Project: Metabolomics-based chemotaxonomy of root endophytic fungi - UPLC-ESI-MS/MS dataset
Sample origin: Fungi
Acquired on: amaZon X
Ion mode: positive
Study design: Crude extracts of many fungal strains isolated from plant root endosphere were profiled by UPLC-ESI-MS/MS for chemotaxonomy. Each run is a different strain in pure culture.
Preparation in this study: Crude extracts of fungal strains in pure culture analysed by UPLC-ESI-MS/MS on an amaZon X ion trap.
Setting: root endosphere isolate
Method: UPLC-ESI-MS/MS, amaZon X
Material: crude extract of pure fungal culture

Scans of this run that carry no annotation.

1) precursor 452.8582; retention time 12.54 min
1. 184.2038;0.041
2. 312.3678;1.000
3. 313.3270;0.215

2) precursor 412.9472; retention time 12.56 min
1. 156.9932;0.251
2. 164.1694;0.088
3. 173.1524;0.092
4. 183.0664;0.106
5. 187.2090;0.161
6. 214.1243;0.081
7. 225.1469;0.081
8. 243.1830;0.120
9. 251.1472;0.103
10. 253.1421;0.182
11. 257.1427;0.089
12. 272.9900;0.089
13. 298.2092;0.085
14. 355.1631;0.085
15. 393.3063;1.000
16. 394.2817;0.644
17. 395.2625;0.214
18. 395.4413;0.101

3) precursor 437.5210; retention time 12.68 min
1. 171.1628;0.043
2. 172.0935;0.073
3. 173.1448;0.099
4. 185.0793;0.131
5. 186.0982;0.052
6. 200.1164;0.059
7. 241.1456;0.500
8. 242.1733;0.139
9. 243.1485;0.152
10. 253.1460;0.044
11. 267.1534;0.061
12. 280.2703;0.046
13. 339.1374;0.056
14. 367.2086;0.058
15. 391.2813;0.042
16. 419.2805;1.000
17. 420.3128;0.317
18. 421.2232;0.090

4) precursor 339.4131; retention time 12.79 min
1. 149.1584;0.053
2. 163.1650;0.050
3. 171.1368;0.055
4. 185.1425;0.044
5. 199.1571;0.067
6. 209.2000;0.043
7. 213.1634;0.072
8. 223.2796;0.038
9. 227.1661;0.073
10. 237.2386;0.047
11. 241.2050;0.096
12. 255.2267;0.096
13. 269.2544;0.065
14. 283.2427;0.047
15. 303.3179;0.271
16. 304.3029;0.048
17. 321.3052;1.000
18. 322.2864;0.142

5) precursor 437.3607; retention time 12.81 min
1. 173.0894;0.178
2. 241.2298;0.185
3. 295.1559;0.183
4. 297.1403;0.137
5. 298.3108;0.131
6. 312.1708;0.116
7. 313.1179;0.110
8. 373.2331;0.161
9. 390.2531;0.108
10. 391.2570;0.151
11. 395.1508;0.466
12. 395.2585;0.115
13. 397.1734;0.116
14. 401.2106;0.118
15. 418.1137;0.129
16. 418.3216;0.127
17. 419.2787;1.000
18. 420.2853;0.364

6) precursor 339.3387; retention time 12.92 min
1. 123.1569;0.059
2. 129.0200;0.055
3. 155.0835;0.109
4. 181.1687;0.077
5. 185.2044;0.118
6. 191.1991;0.083
7. 198.9646;0.048
8. 227.1756;0.080
9. 237.1757;0.078
10. 241.1333;0.138
11. 255.2000;0.115
12. 269.2346;0.048
13. 279.1313;0.048
14. 303.2651;0.338
15. 320.0732;0.054
16. 320.2672;0.051
17. 321.3082;1.000
18. 322.2992;0.105

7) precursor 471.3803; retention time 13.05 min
1. 148.8969;0.383
2. 188.1405;0.376
3. 336.1324;0.914
4. 337.1330;0.437
5. 339.1675;0.839
6. 376.3344;0.392
7. 393.1468;0.855
8. 407.1475;0.441
9. 407.7430;0.389
10. 409.7093;0.382
11. 413.1914;0.553
12. 425.4519;0.602
13. 437.0849;0.494
14. 452.2646;1.000
15. 453.3054;0.972
16. 455.2628;0.521
17. 461.2159;0.397
18. 462.7949;0.819

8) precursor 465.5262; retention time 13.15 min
1. 283.1244;0.066
2. 311.0135;0.075
3. 320.1973;0.068
4. 326.3750;0.079
5. 337.1846;0.090
6. 353.2091;0.074
7. 355.3647;0.127
8. 357.2266;1.000
9. 358.1796;0.199
10. 403.3482;0.075
11. 407.2231;0.131
12. 409.2709;0.079
13. 419.3484;0.083
14. 446.3307;0.083
15. 447.3261;0.116
16. 448.0972;0.096
17. 448.3610;0.107
18. 449.2504;0.382

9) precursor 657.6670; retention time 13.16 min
1. 309.3176;0.097
2. 319.1994;0.940
3. 320.2947;0.147
4. 375.2351;1.000
5. 376.1250;0.230
6. 386.2472;0.094
7. 431.3047;0.098
8. 447.4298;0.108
9. 459.2166;0.139
10. 487.2433;0.142
11. 520.3348;0.096
12. 612.3980;0.128
13. 613.2259;0.094
14. 621.0861;0.121
15. 638.5751;0.188
16. 639.3260;0.280
17. 640.0370;0.099
18. 641.4295;0.184

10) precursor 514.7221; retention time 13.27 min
1. 240.3025;0.269
2. 268.3256;0.020
3. 422.4943;1.000
4. 423.4713;0.333

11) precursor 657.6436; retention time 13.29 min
1. 319.2169;1.000
2. 320.2521;0.189
3. 360.2650;0.139
4. 375.2371;0.860
5. 383.2048;0.121
6. 475.3341;0.121
7. 543.2714;0.179
8. 544.4008;0.242
9. 585.3622;0.148
10. 612.2672;0.121
11. 621.2405;0.216
12. 625.1312;0.264
13. 638.5044;0.271
14. 639.4646;0.230
15. 640.3770;0.183
16. 641.4321;0.126
17. 655.4061;0.794
18. 655.8655;0.118

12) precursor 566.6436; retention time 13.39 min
1. 254.1218;0.022
2. 267.2471;0.020
3. 341.3112;0.624
4. 342.2982;0.149
5. 359.2659;0.082
6. 385.8047;0.052
7. 386.2853;0.061
8. 386.7598;0.028
9. 387.2604;1.000
10. 387.7166;0.232
11. 388.2195;0.400
12. 388.7178;0.165
13. 389.2157;0.044
14. 415.2198;0.033
15. 489.2626;0.030
16. 507.2029;0.051
17. 509.2672;0.033
